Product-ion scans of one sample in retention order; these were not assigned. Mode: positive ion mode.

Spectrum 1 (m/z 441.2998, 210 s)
88.1095 Th, 334
111.0434 Th, 625
149.1318 Th, 579
298.9621 Th, 615
380.9479 Th, 463
381.2937 Th, 695
406.3757 Th, 478
423.2970 Th, 976
441.2987 Th, 9999

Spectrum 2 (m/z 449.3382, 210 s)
59.0626 Th, 9999
343.2251 Th, 475
347.2569 Th, 637
431.3461 Th, 355
431.3861 Th, 1888
449.3338 Th, 6738

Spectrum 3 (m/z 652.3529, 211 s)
88.1123 Th, 1749
565.2456 Th, 290
592.3787 Th, 816
635.3785 Th, 1460
650.2775 Th, 467
652.3490 Th, 9999

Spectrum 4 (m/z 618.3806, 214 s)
88.0770 Th, 226
88.1123 Th, 4233
119.0831 Th, 388
337.2296 Th, 153
397.1999 Th, 166
411.1834 Th, 112
506.1887 Th, 125
531.2579 Th, 128
531.2761 Th, 916
531.3074 Th, 128
616.4054 Th, 516
618.3757 Th, 9999

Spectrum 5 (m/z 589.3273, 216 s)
59.0628 Th, 2937
133.0644 Th, 71
317.1764 Th, 73
426.3289 Th, 170
529.2224 Th, 237
529.2516 Th, 95
529.4838 Th, 379
531.2665 Th, 95
554.3843 Th, 97
572.5065 Th, 82
589.3275 Th, 9999

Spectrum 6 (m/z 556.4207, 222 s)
71.0884 Th, 332
167.0290 Th, 340
177.0910 Th, 9999
223.1111 Th, 786
283.2616 Th, 664
371.2079 Th, 1772
371.2214 Th, 2111
411.1688 Th, 267
457.4375 Th, 281
477.3867 Th, 1149
482.2093 Th, 577
496.2363 Th, 1269
496.9630 Th, 1172
503.4741 Th, 885
521.3865 Th, 300
521.4494 Th, 1502
538.4423 Th, 2440
539.3990 Th, 916
539.4630 Th, 611

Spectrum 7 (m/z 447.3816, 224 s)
59.0630 Th, 323
109.1002 Th, 88
149.0225 Th, 308
165.0906 Th, 378
181.0277 Th, 113
341.0143 Th, 155
365.1040 Th, 642
387.3003 Th, 165
387.3253 Th, 165
429.3862 Th, 174
447.3775 Th, 9999

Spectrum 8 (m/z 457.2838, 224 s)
173.0413 Th, 478
219.0866 Th, 146
246.1042 Th, 758
285.1663 Th, 292
289.0965 Th, 1301
323.2253 Th, 6500
337.2393 Th, 3082
341.2345 Th, 3048
345.1591 Th, 2869
355.2091 Th, 279
355.2535 Th, 1276
359.2450 Th, 281
379.2477 Th, 385
397.2601 Th, 1117
397.2881 Th, 2868
401.2242 Th, 6677
408.3614 Th, 200
415.2687 Th, 302
415.3049 Th, 589
440.3830 Th, 414
457.2831 Th, 9999

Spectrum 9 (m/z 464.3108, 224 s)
74.0980 Th, 4477
83.0501 Th, 303
88.1143 Th, 597
165.0872 Th, 711
171.1359 Th, 507
181.0242 Th, 1308
382.2997 Th, 379
423.3211 Th, 341
446.4113 Th, 351
447.2868 Th, 9999
447.3801 Th, 351
464.3117 Th, 1857

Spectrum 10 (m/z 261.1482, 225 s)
57.0715 Th, 312
98.9755 Th, 9999
99.9796 Th, 2438
116.9913 Th, 448
139.9989 Th, 944
140.9624 Th, 491
141.0016 Th, 1228
158.0107 Th, 520
159.0314 Th, 2461
160.0338 Th, 1832
177.0416 Th, 275
178.0460 Th, 1518
201.0606 Th, 293

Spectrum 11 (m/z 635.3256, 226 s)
57.0753 Th, 68
163.1113 Th, 349
215.1424 Th, 102
219.1735 Th, 646
223.0526 Th, 185
241.1929 Th, 189
271.2043 Th, 259
279.1110 Th, 210
297.1248 Th, 117
305.0332 Th, 97
335.1756 Th, 161
353.1932 Th, 67
361.0921 Th, 208
411.0769 Th, 97
417.1640 Th, 110
467.1383 Th, 1066
523.2000 Th, 1505
575.1680 Th, 57
579.2626 Th, 2428
603.4636 Th, 88
617.4374 Th, 59
635.3253 Th, 9999

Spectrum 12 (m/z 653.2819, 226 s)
59.0612 Th, 115
255.0222 Th, 105
262.9809 Th, 297
329.0940 Th, 365
352.9999 Th, 124
354.1906 Th, 124
361.0948 Th, 104
362.1001 Th, 84
409.0586 Th, 229
411.0815 Th, 89
413.2738 Th, 260
468.1391 Th, 245
485.0910 Th, 145
523.1954 Th, 163
524.2031 Th, 381
541.1562 Th, 1557
580.2662 Th, 493
593.3884 Th, 165
593.4410 Th, 160
596.2894 Th, 223
597.2193 Th, 2856
597.2621 Th, 134
597.3034 Th, 492
636.3270 Th, 2524
653.2806 Th, 9999

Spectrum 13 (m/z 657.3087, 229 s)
59.0651 Th, 95
88.1192 Th, 70
181.0950 Th, 67
219.1769 Th, 74
266.1696 Th, 142
315.1292 Th, 66
317.1825 Th, 133
337.2015 Th, 68
575.3243 Th, 89
597.3019 Th, 121
597.3350 Th, 121
597.4170 Th, 1639
615.4280 Th, 447
621.4352 Th, 93
622.4207 Th, 93
655.1865 Th, 64
657.3061 Th, 9999

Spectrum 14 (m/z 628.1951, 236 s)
73.0486 Th, 234
149.0423 Th, 200
207.0335 Th, 220
223.0623 Th, 1859
241.0751 Th, 416
266.9995 Th, 1022
281.0493 Th, 1516
285.0089 Th, 350
297.0794 Th, 804
299.0611 Th, 339
341.0211 Th, 1665
355.0689 Th, 8300
359.0285 Th, 458
371.1003 Th, 9999
389.1154 Th, 307
419.2436 Th, 283
429.0910 Th, 1074
445.1188 Th, 2370
583.3947 Th, 251
593.1490 Th, 498
611.1633 Th, 413
611.2919 Th, 256
611.3263 Th, 285
628.1915 Th, 3935

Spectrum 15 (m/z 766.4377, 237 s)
184.0749 Th, 201
219.1745 Th, 113
325.1480 Th, 82
368.1525 Th, 88
376.2869 Th, 66
376.3156 Th, 74
530.2729 Th, 263
548.2734 Th, 134
706.3780 Th, 212
749.3764 Th, 146
766.4385 Th, 9999

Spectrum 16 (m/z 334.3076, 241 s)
121.0278 Th, 978
121.0410 Th, 391
149.0227 Th, 2707
274.9634 Th, 393
299.1848 Th, 615
317.3119 Th, 845
334.3049 Th, 9999

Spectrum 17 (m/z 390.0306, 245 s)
57.0772 Th, 464
88.1189 Th, 865
129.0555 Th, 2095
147.0639 Th, 1117
149.0238 Th, 9999
151.1039 Th, 1510
220.9672 Th, 913
249.9253 Th, 486
311.2927 Th, 7406
341.3036 Th, 1703
355.2045 Th, 579
355.3268 Th, 1738
372.2397 Th, 2371
373.2275 Th, 3957
373.3217 Th, 4749

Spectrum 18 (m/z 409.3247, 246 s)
57.0705 Th, 62
69.0719 Th, 89
85.1023 Th, 79
93.0695 Th, 69
95.0858 Th, 63
113.1300 Th, 167
121.0296 Th, 165
135.1125 Th, 75
149.0231 Th, 2995
150.0252 Th, 1642
163.1464 Th, 164
167.0319 Th, 359
195.1239 Th, 100
202.9576 Th, 61
220.9719 Th, 95
261.1508 Th, 104
279.1618 Th, 71
280.1631 Th, 430
349.2718 Th, 633
353.0732 Th, 80
373.3098 Th, 69
377.3453 Th, 222
391.2899 Th, 85
391.3574 Th, 254
391.3914 Th, 212
392.2565 Th, 85
392.2870 Th, 1886
392.3494 Th, 268
409.3284 Th, 9999

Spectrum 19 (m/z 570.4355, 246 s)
133.0651 Th, 563
161.1330 Th, 172
165.1266 Th, 143
177.0906 Th, 6943
237.2202 Th, 152
245.2266 Th, 152
263.2357 Th, 478
265.2521 Th, 141
281.2463 Th, 331
283.2622 Th, 145
298.2762 Th, 249
371.2049 Th, 853
371.2217 Th, 206
413.2657 Th, 151
432.1990 Th, 154
489.4662 Th, 1734
499.4525 Th, 166
507.4757 Th, 927
517.4600 Th, 1723
535.4712 Th, 1167
553.4148 Th, 290
553.4802 Th, 1230
570.4365 Th, 9999

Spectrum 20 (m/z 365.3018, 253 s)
57.0747 Th, 198
81.0686 Th, 101
82.9447 Th, 102
83.0864 Th, 51
88.0759 Th, 53
88.1109 Th, 809
180.9805 Th, 50
185.0401 Th, 506
203.0529 Th, 1113
244.8824 Th, 117
244.9156 Th, 117
365.3002 Th, 9999

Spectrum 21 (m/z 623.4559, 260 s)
59.0648 Th, 375
128.9574 Th, 53
343.2228 Th, 776
345.2341 Th, 504
544.4766 Th, 109
545.2854 Th, 54
545.4832 Th, 54
558.2523 Th, 385
563.2927 Th, 442
563.4898 Th, 221
605.4579 Th, 172
605.4999 Th, 381
623.4570 Th, 9999

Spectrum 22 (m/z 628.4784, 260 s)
133.0640 Th, 403
177.0901 Th, 4648
415.2283 Th, 815
485.3445 Th, 232
569.3612 Th, 958
575.4940 Th, 210
611.4309 Th, 120
611.4877 Th, 240
626.4760 Th, 122
628.4761 Th, 9999

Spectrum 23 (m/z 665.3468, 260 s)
88.1145 Th, 81
119.0853 Th, 1505
133.0648 Th, 1000
181.1003 Th, 159
235.1457 Th, 121
237.1617 Th, 1959
259.0961 Th, 165
263.1293 Th, 115
279.1228 Th, 435
291.1210 Th, 161
369.2178 Th, 91
411.1792 Th, 799
413.1903 Th, 96
429.1897 Th, 718
441.1947 Th, 83
527.8807 Th, 163
531.2665 Th, 218
545.2442 Th, 110
566.4066 Th, 56
578.3812 Th, 474
605.4033 Th, 58
605.4370 Th, 175
605.7853 Th, 58
620.2901 Th, 177
620.3094 Th, 59
621.0812 Th, 177
665.3471 Th, 9999

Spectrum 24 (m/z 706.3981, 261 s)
88.0770 Th, 210
88.1133 Th, 1945
184.0723 Th, 942
518.3954 Th, 612
671.4114 Th, 522
706.4000 Th, 9999

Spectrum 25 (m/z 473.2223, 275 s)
117.0094 Th, 248
147.0194 Th, 1470
147.1160 Th, 542
165.0301 Th, 651
210.9915 Th, 340
229.0014 Th, 505
305.0334 Th, 559
361.0956 Th, 1207
417.1590 Th, 9999
473.2215 Th, 4148

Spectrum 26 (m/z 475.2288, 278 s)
147.0199 Th, 779
147.1162 Th, 235
148.0224 Th, 396
149.0238 Th, 257
165.0312 Th, 274
223.0489 Th, 204
228.9999 Th, 254
230.0076 Th, 277
231.0068 Th, 256
306.0348 Th, 232
307.0382 Th, 374
307.1368 Th, 226
362.1007 Th, 393
363.1013 Th, 691
363.1686 Th, 412
363.1930 Th, 396
417.1574 Th, 459
418.1618 Th, 2656
419.1650 Th, 9999
419.2352 Th, 231
419.2619 Th, 449
475.2283 Th, 5385

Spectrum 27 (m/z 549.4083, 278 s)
119.0870 Th, 298
131.0844 Th, 176
133.0997 Th, 750
135.1193 Th, 232
145.0995 Th, 144
147.0239 Th, 124
157.1002 Th, 192
171.1142 Th, 134
173.1290 Th, 375
175.1536 Th, 135
185.1324 Th, 348
196.1241 Th, 143
201.1630 Th, 145
204.9796 Th, 342
211.1436 Th, 149
213.1632 Th, 249
261.1581 Th, 220
267.2104 Th, 167
279.2115 Th, 220
283.2051 Th, 516
317.1025 Th, 395
321.0342 Th, 366
332.2525 Th, 249
345.2612 Th, 127
373.2471 Th, 132
375.2675 Th, 132
377.0912 Th, 364
403.3001 Th, 401
427.2996 Th, 423
429.3262 Th, 141
469.3510 Th, 332
489.2252 Th, 415
489.2524 Th, 1271
507.2647 Th, 230
507.3744 Th, 154
549.4052 Th, 9999

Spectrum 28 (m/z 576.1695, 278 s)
88.1107 Th, 245
279.2318 Th, 248
299.0295 Th, 586
315.0564 Th, 451
423.0256 Th, 264
463.0479 Th, 3938
479.0800 Th, 9999
481.0632 Th, 511
497.0879 Th, 922
520.1058 Th, 8998
541.4569 Th, 345
559.4745 Th, 2124
576.1697 Th, 8407

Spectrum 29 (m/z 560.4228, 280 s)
88.0770 Th, 65
88.1127 Th, 2849
185.0797 Th, 94
361.1956 Th, 65
380.2875 Th, 89
473.3140 Th, 349
525.3459 Th, 105
525.4139 Th, 210
560.4217 Th, 9999

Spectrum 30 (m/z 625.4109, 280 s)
119.0850 Th, 477
215.1416 Th, 214
223.0512 Th, 965
271.2053 Th, 497
279.1146 Th, 793
335.1763 Th, 826
397.0582 Th, 405
453.1233 Th, 1229
509.1842 Th, 5014
512.1937 Th, 406
513.1967 Th, 494
565.2474 Th, 9999
566.2573 Th, 244
569.2678 Th, 360
625.4128 Th, 1625

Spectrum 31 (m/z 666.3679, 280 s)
279.1138 Th, 212
335.1757 Th, 269
433.1546 Th, 284
453.1229 Th, 345
509.1841 Th, 1174
565.2471 Th, 845
621.3098 Th, 9999
666.3677 Th, 8695

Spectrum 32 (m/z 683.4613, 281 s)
223.0515 Th, 247
272.2083 Th, 201
279.1126 Th, 308
280.1173 Th, 279
335.1771 Th, 264
336.1799 Th, 357
337.1826 Th, 264
453.1217 Th, 226
454.1254 Th, 450
455.1274 Th, 476
509.1849 Th, 431
510.1883 Th, 1399
511.1906 Th, 2539
566.2513 Th, 867
567.2531 Th, 2159
621.3122 Th, 493
622.3125 Th, 1957
623.3168 Th, 9999
643.2906 Th, 1018

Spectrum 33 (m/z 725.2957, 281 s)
624.3199 Th, 561
643.2922 Th, 9999
683.2371 Th, 251
684.2336 Th, 1612
725.2926 Th, 4194

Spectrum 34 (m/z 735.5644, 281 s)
115.0880 Th, 320
124.9995 Th, 117
184.0723 Th, 3798
479.3228 Th, 259
509.1863 Th, 355
510.1912 Th, 178
565.2527 Th, 437
621.2957 Th, 131
621.3097 Th, 832
622.3148 Th, 1998
643.2975 Th, 366
675.4163 Th, 205
717.5510 Th, 136
717.5707 Th, 316
735.5628 Th, 9999

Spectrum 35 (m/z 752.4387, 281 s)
86.0995 Th, 464
115.0894 Th, 204
132.1063 Th, 219
132.1381 Th, 9999
184.0702 Th, 258
621.3037 Th, 1119
643.3005 Th, 362
692.2480 Th, 251
752.4396 Th, 9906

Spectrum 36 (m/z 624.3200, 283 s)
215.1413 Th, 56
216.1453 Th, 62
223.0508 Th, 168
224.0542 Th, 188
225.0566 Th, 126
271.2048 Th, 84
272.2090 Th, 158
273.2115 Th, 128
274.2155 Th, 62
279.1136 Th, 118
280.1176 Th, 199
281.1204 Th, 155
282.1227 Th, 87
335.1765 Th, 87
336.1802 Th, 224
337.1827 Th, 193
338.1853 Th, 132
399.0658 Th, 60
434.1574 Th, 78
435.1592 Th, 171
436.1613 Th, 150
454.1253 Th, 116
455.1284 Th, 300
456.1305 Th, 299
510.1880 Th, 215
511.1907 Th, 976
512.1936 Th, 1467
567.2527 Th, 410
568.2554 Th, 1304
622.3098 Th, 56
624.3186 Th, 9999

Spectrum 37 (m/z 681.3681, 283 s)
213.1631 Th, 234
215.1426 Th, 621
223.0516 Th, 1047
241.1949 Th, 318
243.1739 Th, 284
271.2055 Th, 1539
279.1142 Th, 1612
297.1249 Th, 231
335.1769 Th, 2456
397.0598 Th, 476
453.1221 Th, 2230
509.1843 Th, 5761
565.2468 Th, 7294
619.3105 Th, 387
621.3090 Th, 9999
622.3383 Th, 471
639.3198 Th, 222
681.3705 Th, 549

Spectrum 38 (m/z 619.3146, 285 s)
143.0818 Th, 558
335.1702 Th, 2561
431.1426 Th, 2904
453.1231 Th, 4963
509.1829 Th, 9999
565.2503 Th, 4436
601.5038 Th, 8005
602.3370 Th, 3434

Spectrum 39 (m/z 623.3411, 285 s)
57.0715 Th, 215
147.1156 Th, 219
215.1418 Th, 515
216.1450 Th, 566
217.1480 Th, 233
223.0507 Th, 1749
224.0541 Th, 1437
225.0561 Th, 681
241.0608 Th, 266
244.1770 Th, 221
244.9971 Th, 267
271.2050 Th, 922
272.2085 Th, 1227
273.2116 Th, 915
279.1138 Th, 1408
280.1170 Th, 1682
281.1198 Th, 990
298.1282 Th, 219
335.1768 Th, 1060
336.1804 Th, 1742
337.1831 Th, 1399
378.0938 Th, 268
398.0628 Th, 539
399.0650 Th, 434
433.1528 Th, 442
434.1574 Th, 1263
435.1594 Th, 1433
453.1220 Th, 603
454.1257 Th, 2292
455.1288 Th, 2807
509.1853 Th, 869
510.1890 Th, 5347
511.1918 Th, 9999
566.2515 Th, 2252
567.2548 Th, 8138
621.3160 Th, 540

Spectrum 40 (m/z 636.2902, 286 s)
147.1135 Th, 741
148.1185 Th, 1074
205.0395 Th, 802
223.0516 Th, 4790
224.0538 Th, 3098
225.0547 Th, 1655
242.0645 Th, 502
244.9990 Th, 1063
271.2031 Th, 1398
272.2146 Th, 1232
273.2091 Th, 757
279.1158 Th, 1758
280.1177 Th, 1648
281.1218 Th, 1793
298.1256 Th, 703
321.0227 Th, 1125
322.0398 Th, 1279
323.0349 Th, 610
335.1771 Th, 777
379.0920 Th, 529
397.0623 Th, 947
398.0728 Th, 2167
433.1531 Th, 1236
434.1577 Th, 2334
435.1597 Th, 2690
454.1256 Th, 3508
455.1294 Th, 4814
509.1833 Th, 3562
510.1876 Th, 1725
511.1931 Th, 4336
565.2512 Th, 2420
567.2527 Th, 970
619.2964 Th, 1225
621.3080 Th, 7275
623.3201 Th, 9999
636.2844 Th, 856

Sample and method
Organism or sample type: Homo sapiens
Preparation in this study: Serum lipid extraction.
Sample: material: serum; clinical group: secondary progressive multiple sclerosis; method: LC-QTOF positive mode
Study: Metabolomics Workbench ST000688 - GNPS - Biomarkers for different types of Multiple Scelerosis (MS) (BMS vs SPMS lipidomics)
MassIVE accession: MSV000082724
